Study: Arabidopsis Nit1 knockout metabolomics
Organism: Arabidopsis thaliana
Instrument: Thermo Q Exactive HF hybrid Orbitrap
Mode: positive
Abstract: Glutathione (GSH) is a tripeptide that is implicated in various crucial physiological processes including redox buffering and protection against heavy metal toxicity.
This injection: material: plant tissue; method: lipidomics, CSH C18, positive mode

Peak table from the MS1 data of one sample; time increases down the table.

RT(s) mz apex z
323 212.075 3.3e5 -
323 259.148 3.8e5 -
324 815.566 2.3e6 1
324 567.421 1.9e6 1
324 522.598 1.7e6 1
324 740.548 8.0e5 1
324 247.167 5.0e5 -
324 615.499 2.5e6 1
324 810.609 1.8e6 1
324 653.455 1.7e6 1
324 659.537 1.2e6 -
324 158.128 7.5e5 -
324 242.121 6.2e5 -
324 214.074 5.7e5 -
324 258.098 5.6e5 -
324 702.605 3.4e5 -
325 335.258 5.4e5 -
325 538.520 4.8e5 -
325 158.133 4.5e5 -
325 142.004 3.6e5 -
325 850.555 3.4e5 -
325 214.102 1.1e6 -
325 783.069 5.0e5 -
325 784.545 2.7e6 1
325 788.626 2.3e6 1
325 931.560 6.2e5 1
325 804.624 4.5e5 -
326 216.095 1.0e6 -
326 772.078 7.8e5 -
326 775.537 4.1e5 -
327 190.394 3.3e6 -
327 577.520 2.7e6 1
327 190.399 2.0e6 -
327 184.074 1.1e6 -
327 190.644 8.0e5 -
327 814.641 7.6e5 -
327 760.214 6.3e5 -
327 760.978 5.6e5 -
327 786.698 4.8e5 -
327 735.753 4.8e5 -
327 234.162 3.7e5 -
327 144.881 3.2e5 -
327 311.258 3.0e6 1
327 508.546 6.9e5 -
327 304.210 5.8e5 -
327 593.515 2.9e6 1
327 193.145 9.6e5 -
327 755.568 6.6e5 -
327 193.396 4.5e5 -
328 337.274 3.1e6 1
328 771.580 1.1e6 -
328 193.151 6.0e5 -
328 800.626 3.6e6 1
328 793.523 8.6e5 1
328 904.567 4.1e5 -
329 773.532 1.6e6 1
329 411.363 4.2e5 -
329 964.694 3.2e5 -
329 230.140 3.2e5 -
329 392.288 2.0e6 -
329 756.554 1.7e6 1
329 919.560 4.5e5 -
329 815.645 4.0e5 -
329 512.483 3.8e5 -
329 197.117 3.6e5 -
329 824.618 3.4e5 -
329 214.106 5.8e5 -
329 259.148 3.9e5 -
330 478.390 5.4e5 -
331 556.531 1.7e6 1
331 232.120 1.3e6 -
331 214.102 1.2e6 -
331 214.100 1.0e6 -
332 552.433 2.9e6 -
332 929.505 2.6e6 1
332 594.510 1.4e6 1
332 886.556 1.2e6 -
332 840.656 9.5e5 1
332 826.642 8.8e5 1
332 619.530 8.6e5 1
332 906.516 7.1e5 -
332 226.877 6.8e5 2
332 601.520 6.5e5 1
332 629.225 5.7e5 1
332 123.639 5.6e5 -
332 227.127 5.0e5 -
332 191.071 4.9e5 -
332 226.884 4.8e5 -
332 764.532 4.5e5 -
332 583.415 4.1e5 -
332 123.642 3.9e5 -
332 772.718 3.7e5 1
332 554.443 3.7e5 -
332 227.134 3.7e5 -
332 692.523 3.6e5 -
332 877.548 3.6e5 -
332 551.426 3.3e5 -
332 935.552 3.3e5 -
332 658.541 6.5e5 1
332 214.073 4.6e5 -
332 769.489 3.9e5 1
332 994.629 3.5e5 1
333 563.468 4.1e5 1
333 553.438 1.4e6 -
333 811.630 3.3e5 -
335 809.085 2.2e6 -
335 787.519 9.9e5 -
335 787.537 8.5e5 -
335 209.081 6.3e5 -
335 866.543 5.5e5 -
335 746.571 3.8e5 1
335 196.898 1.7e6 -
335 196.903 1.1e6 -
335 876.573 7.8e5 1
335 196.647 3.7e6 2
335 196.653 2.4e6 2
335 797.592 1.7e6 2
335 184.074 6.5e5 -
335 490.426 3.5e5 -
336 962.679 4.1e6 1
336 816.576 1.7e6 1
336 131.163 1.6e6 -
336 824.556 7.5e5 1
336 304.214 4.3e5 -
336 341.306 3.5e5 -
337 732.555 4.2e5 -
337 811.102 3.5e5 -
337 902.649 2.6e6 1
337 740.520 2.5e6 1
337 821.591 4.1e5 2
337 638.609 4.0e5 -
337 924.632 3.5e5 -
337 203.151 3.3e5 -
338 159.031 8.7e5 -
338 762.503 5.0e5 -
338 214.106 4.5e5 -
338 214.148 3.6e5 -
339 214.102 1.2e6 -
339 998.291 4.2e5 1
339 259.148 3.4e5 -
339 834.600 2.4e6 1
339 610.185 9.4e5 1
339 619.530 7.3e5 1
339 826.641 5.3e5 1
340 414.374 1.1e6 1
340 800.657 1.1e6 1
340 436.343 1.0e6 -
340 413.267 9.6e5 1
340 889.512 5.1e5 -
340 582.510 4.7e5 1
340 819.540 4.5e5 1
340 805.612 4.2e5 1
340 611.556 4.0e5 -
340 629.567 3.6e5 -
340 587.466 3.5e5 1
340 669.559 3.7e5 1
341 883.539 7.9e5 1
341 214.145 3.5e5 -
342 929.617 3.3e5 1
342 366.264 1.3e6 -
342 437.346 3.4e5 -
342 281.165 7.3e5 -
343 824.626 2.7e6 1
343 890.521 2.3e6 -
343 905.580 1.0e6 1
343 978.634 9.9e5 1
343 242.121 6.2e5 -
343 838.633 4.6e5 1
343 870.562 4.6e5 1
343 992.646 4.2e5 -
343 222.878 3.9e5 -
343 774.255 4.6e5 1
344 163.133 1.8e6 -
344 789.617 2.7e6 1
344 812.693 1.9e6 1
344 869.559 7.2e5 -
344 887.566 5.8e5 1
344 151.076 5.6e5 -
345 767.631 7.2e5 1
345 811.674 3.6e5 -
345 815.635 3.1e5 1
345 828.657 1.2e6 1
345 547.346 1.0e6 1
345 156.113 1.0e6 -
345 759.574 3.5e5 -
346 850.639 1.5e6 1
346 515.414 9.2e5 1
346 141.001 4.0e6 -
346 214.034 3.7e5 -
346 214.080 1.3e6 -
346 508.582 5.1e5 -
346 955.634 4.3e5 1
346 796.584 3.3e5 1
347 537.536 4.0e6 1
347 532.440 3.5e6 1
347 800.618 1.1e6 1
347 540.536 9.9e5 1
347 791.567 7.7e5 -
347 919.559 7.5e5 1
347 560.472 7.2e5 1
347 979.618 7.2e5 1
347 770.571 3.3e6 1
347 788.519 1.2e6 1
347 868.608 8.6e5 1
347 537.396 7.6e5 1
347 834.601 4.8e5 1
347 624.641 4.6e5 1
347 1001.671 3.4e5 1
348 993.650 2.6e6 1
348 792.555 8.9e5 1
348 769.488 5.2e5 1
349 988.694 5.6e5 1
349 451.358 1.7e6 -
349 842.592 1.2e6 1
349 350.255 6.1e5 1
349 864.574 4.2e5 1
349 659.538 3.2e5 1
350 551.426 9.9e5 1
350 452.363 8.9e5 1
350 478.390 8.4e5 1
350 367.268 3.3e5 -
350 678.604 3.5e5 1
350 672.444 3.4e5 -
351 573.488 1.6e6 1
351 152.379 4.7e5 -
351 508.582 3.3e6 1
351 784.661 2.5e6 -
351 629.455 2.3e6 1
351 335.258 1.9e6 1
351 749.624 1.7e6 1
351 313.274 1.6e6 1
351 152.129 1.2e6 -
351 152.132 8.1e5 -
351 214.074 5.5e5 -
351 153.367 5.0e5 -
351 132.138 4.4e5 -
351 786.668 3.4e5 -
351 673.438 3.2e5 -
352 662.573 2.7e6 1
352 617.515 1.5e6 1
352 789.617 1.3e6 1
352 671.440 9.5e5 -
352 655.471 9.1e5 1
352 337.274 8.7e5 -
352 599.504 5.8e5 -
352 937.606 5.3e5 -
352 158.632 4.3e5 -
352 697.456 3.7e5 -
352 153.371 3.4e5 -
352 1165.010 1.0e6 1
352 233.112 5.6e5 -
352 214.148 3.1e5 -
353 160.023 5.2e5 -
353 607.392 5.7e5 -
353 736.544 2.4e6 1
353 165.861 1.8e6 -
353 165.865 1.2e6 -
353 723.510 1.0e6 -
353 166.111 8.3e5 -
353 170.117 8.0e5 -
353 722.532 8.0e5 -
353 170.122 5.2e5 -
353 166.116 5.2e5 -
353 187.636 4.9e5 -
353 664.392 4.8e5 -
353 963.589 4.6e5 -
353 1126.046 4.3e5 1
353 722.500 3.8e5 -
353 753.424 3.8e5 -
353 170.368 3.5e5 -
353 187.642 3.2e5 -
354 731.493 6.9e5 1
354 848.506 5.4e5 1
354 792.606 5.0e5 1
355 701.411 6.7e5 1
355 800.617 4.7e5 -
355 226.952 3.2e5 -
356 171.149 5.3e5 -
356 888.572 4.7e5 -
357 228.105 6.1e5 -
357 802.642 2.6e6 1
357 595.530 1.1e6 -
357 194.888 3.9e5 -
358 313.274 3.7e6 1
358 865.527 3.2e6 1
358 339.290 2.7e6 1
358 577.520 2.6e6 1
358 770.571 2.2e6 1
358 795.539 1.1e6 1
358 837.524 5.5e5 1
358 847.553 4.1e5 1
358 796.586 3.1e5 1
358 792.554 4.0e5 1
358 214.032 3.9e5 -
358 214.109 3.2e5 -
359 909.538 3.3e6 1
359 891.528 2.5e6 1
359 762.602 1.1e6 1
359 931.521 1.0e6 1
359 596.528 7.0e5 1
359 601.481 3.6e5 1
360 258.098 5.7e5 -
360 661.561 4.1e5 -
360 214.080 1.5e6 -
361 129.102 4.4e5 -
361 863.512 4.0e5 1
361 475.431 3.5e5 1
361 749.624 4.0e6 1
361 925.534 3.5e6 1
361 413.267 1.1e6 1
361 812.694 1.1e6 1
361 660.558 8.6e5 -
361 947.516 7.8e5 1
361 191.071 5.0e5 -
361 665.512 4.8e5 -
361 341.306 4.3e5 1
361 579.535 4.1e5 1
361 452.483 3.7e5 -
361 766.652 3.4e5 1
361 1021.698 3.2e5 -
361 768.579 3.7e6 1
361 436.343 1.3e6 -
361 300.145 1.3e6 -
361 796.611 6.8e5 1
361 209.081 6.5e5 -
361 807.588 4.1e5 -
361 905.571 3.6e5 -
361 773.533 3.5e5 -
362 214.074 6.2e5 -
362 187.058 6.0e5 -
362 131.163 1.6e6 -
363 903.565 1.1e6 1
363 769.488 4.7e5 1
363 428.390 4.1e5 -
363 236.168 1.8e6 -
363 144.175 4.8e5 -
363 811.673 3.9e5 -
363 437.346 3.7e5 -
363 880.629 3.6e5 -
364 810.599 1.9e6 1
364 478.390 7.6e5 -
364 782.646 6.9e5 1
364 308.208 3.5e5 -
364 767.635 8.6e5 1
364 214.106 5.8e5 -
364 867.664 5.5e5 -
364 583.416 5.3e5 1
364 888.735 4.9e5 1
365 838.639 3.9e6 1
365 197.151 7.3e5 2
365 996.717 6.1e5 1
365 764.532 4.0e5 1
365 197.157 3.9e5 -
365 197.402 3.5e5 -
365 654.604 2.5e6 1
365 964.695 8.2e5 1
365 998.722 6.7e5 1
365 210.664 5.3e5 -
365 758.570 3.6e5 1
365 969.650 2.0e6 1
365 800.625 1.9e6 1
365 887.731 8.8e5 -
365 852.649 7.1e5 1
365 214.071 4.3e5 -
365 230.141 3.9e5 -
365 380.280 3.7e5 -
365 341.306 3.6e5 -
365 1001.670 3.6e5 -
366 814.633 3.3e6 1
366 563.520 3.8e5 1
366 805.581 2.7e6 1
366 163.133 1.7e6 -
366 366.264 1.4e6 1
367 214.102 1.1e6 -
367 200.074 6.7e5 -
367 907.534 2.8e6 1
367 891.529 6.7e5 -
368 214.074 4.4e5 -
368 536.578 7.2e5 -
368 551.426 3.4e5 -
368 918.528 4.2e5 -
368 919.596 3.6e5 -
370 878.522 5.0e5 -
370 980.648 3.6e6 1
370 994.665 2.7e6 1
370 1008.682 1.1e6 1
370 953.602 8.7e5 1
370 894.057 8.0e5 -
370 893.056 7.1e5 -
370 615.246 6.8e5 1
370 1088.707 5.3e5 1
371 223.639 3.3e6 2
371 834.531 1.0e6 1
371 927.100 7.9e5 -
371 861.776 7.5e5 -
371 223.130 6.4e5 -
371 862.727 5.4e5 -
371 223.137 3.8e5 -
371 720.554 2.6e6 1
371 899.556 6.0e5 -
